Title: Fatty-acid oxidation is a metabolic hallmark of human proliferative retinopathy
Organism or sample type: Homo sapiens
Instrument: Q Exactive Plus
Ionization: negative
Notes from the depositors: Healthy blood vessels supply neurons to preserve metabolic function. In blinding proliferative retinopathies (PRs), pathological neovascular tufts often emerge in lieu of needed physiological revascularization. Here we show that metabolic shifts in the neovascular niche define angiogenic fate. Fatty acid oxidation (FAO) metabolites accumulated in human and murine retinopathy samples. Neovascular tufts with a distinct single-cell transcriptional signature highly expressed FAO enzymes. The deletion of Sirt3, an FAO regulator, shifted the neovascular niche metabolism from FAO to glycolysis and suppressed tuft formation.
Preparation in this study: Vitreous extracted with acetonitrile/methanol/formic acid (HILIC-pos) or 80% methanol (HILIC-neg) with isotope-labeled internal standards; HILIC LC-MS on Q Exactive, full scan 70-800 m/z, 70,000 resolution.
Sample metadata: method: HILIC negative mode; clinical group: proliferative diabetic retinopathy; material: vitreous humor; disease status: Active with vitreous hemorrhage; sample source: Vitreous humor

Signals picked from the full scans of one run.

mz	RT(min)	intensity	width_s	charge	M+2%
89.024	6.95	2.0e6	1	-	-
89.024	6.99	2.1e6	2	-	-
94.981	7.03	6.8e6	2	-	-
89.024	7.03	2.0e6	3	-	-
174.041	7.07	1.2e7	4	-	-
155.002	7.08	2.1e6	7	-	-
161.046	7.08	4.1e6	5	-	-
155.002	7.11	2.0e6	4	-	-
94.981	7.12	6.9e6	8	-	-
89.024	7.12	2.0e6	6	-	-
89.024	7.16	1.8e6	1	-	-
131.035	7.17	2.6e6	4	1	-
147.030	7.17	2.6e6	4	1	-
94.981	7.19	6.7e6	3	-	-
155.002	7.19	2.0e6	4	1	-
73.029	7.21	3.0e6	2	-	-
117.019	7.24	4.0e7	5	1	1
118.023	7.24	1.9e6	5	-	-
99.009	7.24	1.8e6	4	1	-
115.004	7.24	1.8e6	5	-	-
155.002	7.25	2.1e6	3	-	-
89.024	7.26	1.9e6	3	-	-
89.024	7.27	2.2e6	2	-	-
94.981	7.28	6.7e6	4	-	-
115.004	7.29	5.6e6	6	1	-
133.014	7.30	3.0e7	5	1	1
94.981	7.30	7.1e6	2	-	-
89.024	7.30	2.1e6	1	-	-
141.017	7.33	1.1e7	78	-	-
147.030	7.33	5.7e6	5	1	-
99.045	7.33	1.9e6	1	1	-
175.043	7.34	2.1e7	1	-	-
89.024	7.35	1.9e6	4	-	-
175.043	7.36	2.1e7	1	-	-
99.045	7.36	2.2e6	3	-	-
155.002	7.36	2.1e6	7	-	-
94.981	7.37	7.1e6	4	-	-
175.043	7.41	2.3e7	7	-	-
94.981	7.41	7.3e6	4	-	-
87.045	7.45	3.9e6	1	-	-
117.019	7.47	2.3e6	2	1	-
131.035	7.48	3.4e6	2	-	-
73.029	7.48	1.7e6	2	-	-
94.981	7.49	7.1e6	4	-	-
103.004	7.50	2.1e6	4	-	-
87.045	7.50	1.0e7	3	1	1
117.019	7.50	2.4e6	2	-	-
87.045	7.51	8.2e6	2	-	-
173.009	7.54	2.1e6	15	-	-
94.981	7.54	7.8e6	3	-	-
155.002	7.54	2.4e6	16	-	-
89.024	7.54	1.8e6	2	-	-
94.981	7.58	7.5e6	1	-	-
175.043	7.61	2.3e7	10	-	-
94.981	7.64	7.9e6	6	-	-
175.043	7.69	2.3e7	8	-	-
76.970	7.72	1.9e6	1	-	-
96.960	7.73	8.2e6	1	-	-
94.981	7.74	8.1e6	2	-	-
76.970	7.74	2.0e6	2	-	-
96.960	7.75	2.3e7	1	-	-
171.066	7.77	2.1e6	6	-	-
76.970	7.78	2.2e6	2	-	-
96.960	7.78	5.5e7	4	-	-
145.014	7.79	1.7e6	2	1	-
252.915	7.79	3.0e6	2	-	-
98.956	7.79	2.6e6	4	-	-
88.988	7.79	1.4e7	2	1	1
173.009	7.79	2.3e6	16	-	-
88.988	7.80	1.4e7	3	1	1
94.981	7.80	9.7e6	2	-	-
76.970	7.80	1.9e6	2	-	-
76.970	7.82	2.2e6	6	-	-
76.970	7.93	1.8e6	3	-	-
89.024	7.94	1.8e6	4	-	-
94.981	7.96	8.0e6	2	-	-
94.981	8.08	7.8e6	5	-	-
89.024	8.08	1.8e6	12	-	-
175.043	8.13	2.2e7	26	-	-
94.981	8.13	8.1e6	2	-	-
94.981	8.17	8.0e6	2	-	-
121.030	8.18	2.3e6	6	1	-
165.019	8.19	4.9e6	7	1	-
76.970	8.20	2.0e6	3	-	-
94.981	8.23	8.5e6	2	-	-
76.970	8.25	1.9e6	2	-	-
94.981	8.28	8.5e6	3	-	-
94.981	8.34	8.7e6	3	-	-
76.970	8.34	2.0e6	5	-	-
76.970	8.36	2.0e6	1	-	-
94.981	8.37	7.9e6	1	-	-
94.981	8.38	8.6e6	3	-	-
76.970	8.39	1.9e6	2	-	-
76.970	8.40	1.8e6	1	-	-
76.970	8.42	2.0e6	2	-	-
94.981	8.42	9.0e6	4	-	-
76.970	8.50	1.8e6	1	-	-
94.981	8.51	8.6e6	4	-	-
94.981	8.56	7.7e6	2	-	-
76.970	8.56	2.1e6	6	-	-
94.981	8.57	8.5e6	3	-	-
76.970	8.64	1.9e6	2	-	-
94.981	8.70	8.5e6	5	-	-
76.970	8.70	2.0e6	3	-	-
76.970	8.72	1.8e6	1	-	-
94.981	8.75	8.5e6	3	-	-
154.947	8.76	7.6e6	59	1	-
175.043	8.76	1.9e7	4	-	-
76.970	8.76	1.9e6	2	-	-
76.970	8.79	1.9e6	2	-	-
94.981	8.79	8.9e6	3	-	-
76.970	8.81	2.0e6	2	-	-
76.970	8.82	1.8e6	2	-	-
94.981	8.84	9.1e6	3	-	-
116.929	8.91	1.8e6	4	-	-
94.981	8.94	9.2e6	2	-	-
194.906	8.96	3.1e6	14	-	-
76.970	8.96	2.1e6	5	-	-
116.929	8.96	2.5e6	7	-	-
76.970	9.02	2.1e6	1	-	-
94.981	9.04	9.4e6	6	-	-
76.970	9.10	2.0e6	1	-	-
94.981	9.13	8.8e6	2	-	-
94.981	9.15	9.3e6	3	-	-
76.970	9.16	2.1e6	2	-	-
175.043	9.17	1.8e7	28	-	-
76.970	9.17	2.0e6	1	-	-
76.970	9.19	1.8e6	1	-	-
94.981	9.22	8.6e6	4	-	-
76.970	9.22	1.9e6	4	-	-
155.002	9.23	3.0e6	112	-	-
94.981	9.29	6.6e6	2	-	-
89.024	9.31	1.9e6	1	-	-
89.024	9.33	2.0e6	3	-	-
89.024	9.38	1.8e6	2	-	-
94.981	9.41	7.3e6	6	-	-
89.024	9.41	1.7e6	2	1	-
94.981	9.42	6.8e6	2	-	-
94.981	9.45	7.3e6	2	-	-
141.017	9.45	4.4e6	7	-	-
94.981	9.49	7.3e6	2	-	-
94.981	9.50	7.4e6	11	-	-
173.009	9.56	4.2e6	3	-	-
111.009	9.57	2.1e7	6	1	1
141.017	9.57	4.1e6	1	-	-
191.020	9.57	2.1e8	7	1	1
173.009	9.57	4.8e6	4	1	-
129.019	9.57	2.4e6	6	1	-
89.024	9.57	1.9e6	2	-	-
87.009	9.58	2.8e6	7	-	-
89.024	9.61	1.8e6	2	-	-
94.981	9.68	7.3e6	3	-	-
94.981	9.73	7.0e6	3	-	-
89.024	9.74	1.9e6	2	-	-
141.017	9.78	4.3e6	15	-	-
174.955	9.78	4.1e6	126	-	-
94.981	9.80	7.8e6	8	-	-
85.029	9.84	2.6e6	2	-	-
85.029	9.85	3.3e6	1	-	-
173.009	9.85	8.3e6	2	-	-
129.019	9.86	9.3e6	5	-	-
141.017	9.86	4.1e6	2	-	-
111.009	9.86	1.8e6	2	-	-
141.017	9.88	4.0e6	1	-	-
141.017	9.92	3.7e6	2	-	-
94.981	9.95	7.5e6	4	-	-
310.036	9.96	2.6e6	12	-	-
175.043	9.97	1.4e7	18	-	-
141.017	9.97	3.7e6	7	-	-
94.981	9.97	7.2e6	2	-	-
94.981	10.00	7.5e6	3	-	-
94.981	10.01	7.7e6	4	-	-
94.981	10.08	7.3e6	2	-	-
141.017	10.08	3.6e6	3	-	-
94.981	10.15	7.9e6	3	-	-
141.017	10.15	3.6e6	4	-	-
94.981	10.18	8.6e6	1	-	-
76.970	10.19	1.8e6	2	-	-
154.947	10.19	9.7e6	96	-	-
141.017	10.19	3.8e6	4	-	-
175.043	10.23	1.3e7	21	-	-
141.017	10.24	3.5e6	3	-	-
76.970	10.27	1.7e6	3	-	-
141.017	10.30	3.5e6	3	-	-
141.017	10.34	3.4e6	2	-	-
141.017	10.39	3.5e6	3	1	-
76.970	10.39	1.8e6	4	-	-
94.981	10.39	8.2e6	3	-	-
141.017	10.42	3.3e6	2	-	-
94.981	10.46	7.8e6	2	-	-
94.981	10.50	8.9e6	4	-	-
173.958	10.50	6.6e6	423	-	-
141.017	10.50	3.3e6	3	-	-
232.979	10.50	2.7e6	420	-	-
154.947	10.50	9.3e6	46	-	-
76.970	10.50	1.8e6	6	-	-
94.981	10.54	8.5e6	2	-	-
175.043	10.56	1.1e7	5	-	-
76.970	10.57	1.8e6	1	-	-
94.981	10.59	8.1e6	1	-	-
141.017	10.59	3.1e6	2	1	-
94.981	10.63	8.9e6	4	-	-
76.970	10.63	1.8e6	3	-	-
343.046	10.65	4.4e6	7	1	-
174.955	10.65	4.4e6	295	-	-
141.017	10.65	3.2e6	7	-	-
175.043	10.69	1.1e7	29	-	-
94.981	10.69	9.1e6	3	-	-
76.970	10.70	1.9e6	1	-	-
141.017	10.72	3.2e6	4	-	-
76.970	10.76	1.8e6	1	-	-
76.970	10.77	1.7e6	1	-	-
76.970	10.79	1.8e6	2	-	-
141.017	10.82	3.1e6	3	-	-
76.970	10.84	1.8e6	4	-	-
94.981	10.90	8.4e6	1	-	-
94.981	10.93	8.7e6	2	-	-
141.017	10.95	2.7e6	2	-	-
76.970	10.96	1.7e6	3	-	-
141.017	10.99	2.7e6	1	-	-
141.017	11.01	2.8e6	4	-	-
172.958	11.05	6.2e7	423	-	-
94.981	11.10	8.2e6	2	-	-
141.017	11.10	2.6e6	4	-	-
94.981	11.11	8.8e6	3	-	-
76.970	11.11	1.8e6	3	-	-
94.981	11.20	8.4e6	1	-	-
232.925	11.25	1.7e7	268	-	-
154.947	11.25	8.9e6	17	-	-
94.981	11.25	8.7e6	2	-	-
233.924	11.25	2.6e6	268	-	-
141.017	11.25	2.5e6	8	-	-
94.981	11.33	8.2e6	3	-	-
141.017	11.34	2.4e6	4	-	-
141.017	11.39	2.4e6	2	-	-
94.981	11.41	8.5e6	5	-	-
141.017	11.44	2.4e6	2	-	-
154.947	11.51	8.6e6	43	-	-
94.981	11.51	8.6e6	2	-	-
141.017	11.51	2.5e6	1	-	-
94.981	11.55	8.5e6	4	-	-
175.043	11.55	7.6e6	6	-	-
292.946	11.55	2.5e6	268	-	-
141.017	11.55	2.4e6	3	-	-
141.017	11.59	2.3e6	5	-	-
94.981	11.61	8.0e6	4	-	-
141.017	11.69	2.3e6	3	-	-
310.902	11.70	6.0e6	208	-	-
94.981	11.72	8.1e6	4	-	-
141.017	11.72	2.3e6	1	-	-
94.981	11.74	8.2e6	3	-	-
141.017	11.74	2.2e6	2	-	-
141.017	11.76	2.2e6	1	-	-
94.981	11.79	7.7e6	3	-	-
141.017	11.82	2.3e6	3	-	-
94.981	11.83	8.4e6	4	-	-
141.017	11.83	2.1e6	2	-	-
419.089	11.84	1.8e6	11	-	-
94.981	11.87	7.7e6	3	-	-
141.017	11.92	2.2e6	3	-	-
141.017	11.94	2.2e6	2	-	-
94.981	11.97	7.9e6	2	-	-
94.981	12.01	8.2e6	2	-	-
141.017	12.02	2.1e6	2	-	-
292.892	12.02	6.3e6	211	-	-
370.869	12.02	3.4e6	179	-	-
141.017	12.07	2.1e6	4	-	-
94.981	12.11	7.1e6	2	-	-
141.017	12.12	2.2e6	4	-	-
94.981	12.20	8.5e6	3	-	-
141.017	12.20	2.1e6	4	-	-
154.947	12.23	7.7e6	62	-	-
141.017	12.23	2.1e6	2	-	-
419.089	12.25	1.8e6	15	1	4
94.981	12.25	8.1e6	4	-	-
141.017	12.32	2.0e6	2	-	-
94.981	12.34	8.0e6	6	-	-
141.017	12.39	1.9e6	5	-	-
141.017	12.47	1.8e6	1	-	-
94.981	12.47	7.8e6	3	-	-
141.017	12.55	1.9e6	2	-	-
94.981	12.57	8.3e6	2	-	-
141.017	12.57	2.0e6	1	-	-
94.981	12.61	7.6e6	1	-	-
120.022	12.62	2.3e6	2	-	-
94.981	12.66	7.7e6	4	-	-
141.017	12.66	1.8e6	9	-	-
142.017	12.72	9.3e6	8	1	-
164.012	12.72	8.4e6	8	-	-
329.030	12.72	4.3e6	7	1	3
120.523	12.72	2.6e6	7	-	-
120.022	12.74	1.6e7	8	-	-
94.981	12.79	7.2e6	1	-	-
94.981	12.82	7.7e6	2	-	-
141.017	12.93	1.7e6	2	-	-
94.981	12.94	7.6e6	4	-	-
141.017	12.98	1.8e6	3	-	-
141.017	13.05	1.8e6	3	-	-
94.981	13.06	7.1e6	2	-	-
141.017	13.06	1.8e6	2	-	-
94.981	13.07	7.6e6	4	-	-
141.017	13.12	1.8e6	2	-	-
94.981	13.21	7.3e6	2	-	-
94.981	13.25	7.6e6	5	-	-
141.017	13.25	1.8e6	12	-	-
94.981	13.34	7.5e6	2	-	-
94.981	13.34	7.4e6	2	-	-
94.981	13.39	7.6e6	2	-	-
94.981	13.44	7.3e6	3	-	-
94.981	13.49	7.3e6	2	-	-
141.017	13.50	1.7e6	5	-	-
141.017	13.56	1.8e6	4	-	-
94.981	13.58	6.9e6	1	1	-
94.981	13.61	7.3e6	3	-	-
141.017	13.65	1.7e6	2	-	-
94.981	13.74	8.0e6	3	-	-
94.981	13.87	1.1e7	2	-	-
76.970	13.87	2.0e6	4	-	-
155.002	13.89	4.5e6	308	-	-
76.970	13.92	1.9e6	5	-	-
94.981	13.92	9.7e6	4	-	-
94.981	13.97	1.0e7	5	-	-
76.970	14.02	2.0e6	4	-	-
94.981	14.09	9.8e6	1	-	-
76.970	14.15	2.0e6	8	-	-
248.973	14.15	1.9e6	27	-	-
175.043	14.18	1.9e7	24	-	-
94.981	14.20	9.1e6	2	-	-
89.024	14.32	1.8e6	3	-	-
89.024	14.39	1.8e6	3	-	-
141.017	14.40	1.7e6	3	-	-
94.981	14.41	6.6e6	7	-	-
89.024	14.44	1.9e6	2	-	-
89.024	14.47	2.1e6	4	-	-
141.017	14.53	1.8e6	3	-	-
94.981	14.54	5.6e6	5	-	-
89.024	14.54	2.1e6	2	-	-
89.024	14.60	2.0e6	2	-	-
89.024	14.62	2.0e6	6	-	-
94.981	14.64	5.5e6	5	-	-
141.017	14.66	2.0e6	7	-	-
141.017	14.70	1.9e6	3	-	-
255.233	14.71	5.1e6	6	1	-
89.024	14.75	2.6e6	3	-	-
141.017	14.75	2.0e6	3	-	-
89.024	14.78	2.7e6	2	-	-
89.024	14.80	3.0e6	2	-	-
248.973	14.83	1.0e7	15	1	-
141.017	14.84	1.8e6	8	-	-
89.024	14.89	3.7e6	2	-	-
89.024	14.91	3.4e6	2	-	-
141.017	14.96	1.8e6	4	-	-
89.024	15.01	2.3e6	1	-	-
89.024	15.02	2.2e6	2	-	-
141.017	15.04	1.8e6	2	-	-
175.043	15.08	2.1e7	54	-	-
108.996	15.08	1.8e6	4	-	-
108.996	15.12	2.4e6	2	-	-
94.981	15.16	5.7e6	14	-	-
141.017	15.19	1.8e6	4	-	-
76.970	15.20	1.9e6	2	-	-
108.996	15.21	3.5e6	5	-	-
94.981	15.27	6.5e6	6	-	-
76.970	15.27	2.1e6	5	-	-
94.981	15.32	7.1e6	2	-	-
76.970	15.32	2.7e6	4	-	-
94.981	15.35	7.4e6	5	-	-
76.970	15.37	2.8e6	2	-	-
76.970	15.39	2.5e6	1	-	-
108.996	15.40	7.1e6	12	-	-
76.970	15.42	3.2e6	2	-	-
76.970	15.44	3.0e6	1	-	-
94.981	15.45	7.3e6	5	-	-
76.970	15.50	3.5e6	4	-	-
108.996	15.55	1.1e7	9	-	-
90.986	15.57	2.3e6	4	-	-
76.970	15.58	3.7e6	4	-	-
76.970	15.60	3.8e6	1	-	-
76.970	15.62	3.9e6	1	-	-
90.986	15.63	2.4e6	4	-	-
108.996	15.65	1.3e7	8	-	-
76.970	15.68	4.1e6	4	-	-
76.970	15.71	4.2e6	3	-	-
76.970	15.83	4.3e6	4	-	-
108.996	15.84	1.4e7	9	-	-
108.996	15.87	1.5e7	4	-	-
175.043	15.89	3.1e7	46	-	-
76.970	15.91	4.5e6	3	-	-
76.970	15.92	4.5e6	2	-	-
108.996	15.96	1.5e7	3	-	-
